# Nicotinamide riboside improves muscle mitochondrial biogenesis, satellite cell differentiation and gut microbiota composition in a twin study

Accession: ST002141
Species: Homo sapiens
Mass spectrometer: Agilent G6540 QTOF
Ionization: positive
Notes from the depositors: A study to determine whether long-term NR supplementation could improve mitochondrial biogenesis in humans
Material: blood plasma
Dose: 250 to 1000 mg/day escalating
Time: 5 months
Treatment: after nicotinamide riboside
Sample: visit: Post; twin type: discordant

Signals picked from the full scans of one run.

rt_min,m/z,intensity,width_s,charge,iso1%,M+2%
0.51,710.208,6.1e2,5,-,-,-
0.52,666.334,2.2e3,4,-,-,-
0.52,768.397,1.8e3,4,-,-,-
0.52,754.382,1.7e3,4,-,-,-
0.52,312.160,1.6e3,6,-,-,-
0.52,1070.536,1.3e3,3,-,-,-
0.52,838.406,1.3e3,3,-,-,-
0.52,766.386,1.2e3,3,-,-,-
0.52,317.212,1.2e3,5,-,-,-
0.52,494.261,1.2e3,4,-,-,-
0.52,566.284,1.0e3,3,-,-,-
0.52,218.078,9.8e2,10,-,-,-
0.52,709.353,9.5e2,3,-,-,-
0.52,732.368,9.0e2,4,-,-,-
0.53,336.320,2.3e3,8,-,-,-
0.53,530.282,1.9e3,7,-,-,-
0.53,884.444,1.9e3,5,-,-,-
0.53,135.117,1.8e3,2,-,-,-
0.53,896.447,1.4e3,4,1,51,-
0.53,968.470,1.4e3,2,1,66,-
0.53,678.334,1.0e3,8,-,-,-
0.53,824.402,9.5e2,4,-,-,-
0.53,148.112,9.3e2,10,-,-,-
0.53,203.065,8.5e2,9,-,-,-
0.54,475.219,2.2e3,2,-,-,-
0.54,840.421,1.9e3,3,-,-,-
0.54,898.462,1.8e3,3,1,60,-
0.54,970.484,1.7e3,3,-,-,-
0.54,1014.505,1.6e3,5,-,-,-
0.54,559.275,1.6e3,2,-,-,-
0.54,1012.498,1.3e3,7,1,67,-
0.54,256.263,1.2e3,4,-,-,-
0.54,230.177,1.2e3,4,-,-,-
0.54,454.373,1.2e3,4,-,-,-
0.54,724.374,1.2e3,4,-,-,-
0.54,863.430,1.1e3,3,-,-,-
0.54,883.438,1.1e3,5,-,-,-
0.54,243.287,1.0e3,9,-,-,-
0.54,826.413,1.0e3,6,-,-,-
0.54,598.241,9.2e2,2,-,-,-
0.54,117.101,9.0e2,9,-,-,-
0.54,689.344,8.4e2,2,-,-,-
0.55,257.225,2.2e3,4,-,-,-
0.55,1028.523,2.0e3,3,-,-,-
0.55,307.203,2.0e3,2,-,-,-
0.55,926.458,1.8e3,4,1,50,-
0.55,139.123,1.8e3,12,-,-,-
0.55,850.543,1.2e3,3,1,57,-
0.55,1200.600,1.2e3,2,-,-,-
0.55,428.337,1.2e3,9,-,-,-
0.55,1026.511,1.1e3,4,-,-,-
0.55,825.414,1.0e3,4,-,-,-
0.55,205.099,1.0e3,4,-,-,-
0.55,819.407,1.0e3,2,-,-,-
0.55,574.342,8.6e2,3,-,-,-
0.55,955.469,7.6e2,6,-,-,-
0.55,954.465,7.5e2,6,-,-,-
0.55,1272.620,6.4e2,8,-,-,-
0.55,1156.573,6.4e2,4,-,-,-
0.56,257.222,1.5e3,6,-,-,-
0.56,1158.586,1.4e3,3,-,-,-
0.56,1056.521,1.3e3,5,1,54,-
0.56,607.296,1.3e3,2,-,-,-
0.56,1144.569,1.1e3,6,-,-,-
0.56,1100.548,1.1e3,4,-,-,-
0.56,129.102,1.1e3,7,-,-,-
0.56,1142.559,9.4e2,8,1,69,-
0.56,821.414,9.4e2,2,-,-,-
0.56,170.119,8.8e2,7,-,-,-
0.56,798.407,8.3e2,4,-,-,-
0.56,1316.644,8.2e2,4,-,-,-
0.56,854.433,8.0e2,3,-,-,-
0.56,251.143,7.9e2,6,-,-,-
0.56,1228.596,6.6e2,4,-,-,-
0.57,385.236,2.2e3,2,-,-,-
0.57,212.144,1.9e3,10,-,-,-
0.57,571.459,1.1e3,10,-,-,-
0.57,199.128,1.0e3,4,-,-,-
0.57,372.274,7.5e2,7,-,-,-
0.57,356.192,7.2e2,3,-,-,-
0.57,688.518,6.4e2,4,-,-,-
0.57,1274.626,6.4e2,2,-,-,-
0.57,325.204,6.2e2,7,-,-,-
0.57,784.397,5.9e2,4,-,-,-
0.58,478.197,2.0e3,3,1,45,-
0.58,451.425,1.2e3,4,-,-,-
0.58,195.149,1.2e3,8,-,-,-
0.58,1288.648,9.9e2,3,1,67,-
0.58,1186.585,9.3e2,5,-,-,-
0.58,984.493,8.0e2,7,-,-,-
0.58,378.326,7.1e2,7,-,-,-
0.59,532.296,1.3e3,2,-,-,-
0.59,162.128,1.3e3,7,-,-,-
0.59,285.298,9.1e2,10,-,-,-
0.59,1058.529,7.2e2,6,-,-,-
0.59,972.477,7.2e2,5,-,-,-
0.59,1020.513,7.1e2,4,-,-,-
0.59,702.535,6.4e2,7,-,-,-
0.59,870.436,6.4e2,7,-,-,-
0.59,862.435,5.6e2,4,-,-,-
0.60,503.320,1.7e3,3,-,-,-
0.60,391.285,1.2e3,8,-,-,-
0.60,234.221,9.0e2,6,-,-,-
0.60,867.423,8.4e2,6,-,-,-
0.60,934.472,7.6e2,3,2,90,-
0.60,998.493,7.4e2,5,-,-,-
0.60,830.405,6.2e2,2,-,-,-
0.60,283.175,5.5e2,5,-,-,-
0.61,349.140,2.1e3,2,-,-,-
0.61,182.190,1.2e3,3,-,-,-
0.61,428.375,1.1e3,4,-,-,-
0.61,233.120,9.7e2,4,-,-,-
0.61,143.117,7.4e2,6,-,-,-
0.61,1086.539,6.3e2,8,-,-,-
0.62,631.240,1.5e3,4,-,-,-
0.62,322.284,1.0e3,10,-,-,-
0.62,999.501,1.0e3,6,2,65,-
0.62,237.232,8.9e2,7,-,-,-
0.62,436.217,7.9e2,4,-,-,-
0.62,914.467,7.5e2,4,-,-,-
0.63,105.954,1.6e3,4,-,-,-
0.63,200.165,1.2e3,3,-,-,-
0.63,282.279,1.0e3,10,-,-,-
0.63,647.234,8.7e2,4,-,-,-
0.63,710.203,6.5e2,5,-,-,-
0.63,185.127,6.3e2,4,-,-,-
0.63,961.476,6.1e2,4,-,-,-
0.63,841.427,5.9e2,4,-,-,-
0.64,276.196,1.7e3,13,-,-,-
0.64,178.159,1.7e3,2,-,-,-
0.64,123.116,1.1e3,3,-,-,-
0.64,114.055,1.1e3,11,-,-,-
0.64,226.217,9.8e2,2,-,-,-
0.64,559.449,8.5e2,4,-,-,-
0.64,708.499,8.4e2,5,-,-,-
0.64,453.396,8.3e2,6,-,-,-
0.64,565.566,7.8e2,7,-,-,-
0.64,409.372,7.5e2,2,-,-,-
0.64,171.150,6.8e2,5,-,-,-
0.64,649.250,6.2e2,5,-,-,-
0.64,992.998,5.4e2,4,-,-,-
0.64,957.474,4.6e2,4,-,-,-
0.65,169.096,2.0e3,2,-,-,-
0.65,978.500,8.9e2,2,-,-,-
0.65,971.485,6.2e2,3,-,-,-
0.65,216.196,5.8e2,5,-,-,-
0.66,184.170,5.5e2,4,-,-,-
0.68,740.557,1.6e3,2,-,-,-
0.69,496.340,9.4e2,2,-,-,-
0.70,1500.129,2.2e3,2,1,87,-
0.70,828.611,8.8e2,4,-,-,-
0.71,1127.854,2.1e3,2,-,-,-
0.71,1486.090,1.9e3,4,-,-,-
0.71,422.327,1.8e3,2,-,-,-
0.71,126.091,1.5e3,2,-,-,-
0.71,384.310,1.4e3,2,-,-,-
0.71,816.577,1.4e3,8,1,36,-
0.71,688.525,5.4e2,9,-,-,-
0.72,1535.142,1.4e3,6,-,-,-
0.72,89.060,1.0e3,6,-,-,-
0.72,827.601,9.5e2,4,-,-,-
0.73,299.139,1.8e3,2,-,-,-
0.73,300.201,1.8e3,4,-,-,-
0.73,133.100,1.4e3,3,-,-,-
0.73,1358.842,1.1e3,2,-,-,-
0.73,1484.104,6.0e2,3,-,-,-
0.74,172.134,2.1e3,2,-,-,-
0.74,822.629,2.0e3,7,-,-,-
0.74,206.139,1.0e3,2,-,-,-
0.74,123.055,9.3e2,5,-,-,-
0.74,854.562,6.9e2,4,-,-,-
0.75,1498.090,1.5e3,4,1,96,102
0.75,142.158,1.4e3,2,-,-,-
0.75,820.525,1.4e3,9,1,57,-
0.75,1574.121,1.3e3,2,-,-,-
0.75,623.503,1.1e3,2,-,-,-
0.75,194.116,1.1e3,6,-,-,-
0.75,354.266,6.3e2,4,-,-,-
0.76,763.510,1.1e3,2,-,-,-
0.76,700.528,9.7e2,2,-,-,-
0.76,162.129,7.1e2,7,-,-,-
0.76,824.638,6.8e2,7,-,-,-
0.76,858.497,5.2e2,9,-,-,-
0.76,829.555,5.1e2,6,-,-,-
0.77,139.050,1.6e3,4,-,-,-
0.77,430.332,5.9e2,5,-,-,-
0.77,316.321,5.1e2,2,-,-,-
0.77,196.170,4.6e2,2,-,-,-
0.78,540.447,1.7e3,155,-,-,-
0.78,164.073,1.2e3,2,-,-,-
0.78,150.127,1.0e3,10,-,-,-
0.78,844.524,8.3e2,10,-,-,-
0.78,141.959,7.3e2,4,-,-,-
0.78,848.555,6.8e2,9,-,-,-
0.78,309.295,6.7e2,2,-,-,-
0.78,600.503,4.6e2,4,-,-,-
0.79,650.439,1.0e3,4,-,-,-
0.79,714.505,9.5e2,4,-,-,-
0.79,272.259,9.0e2,4,-,-,-
0.79,513.418,7.4e2,23,-,-,-
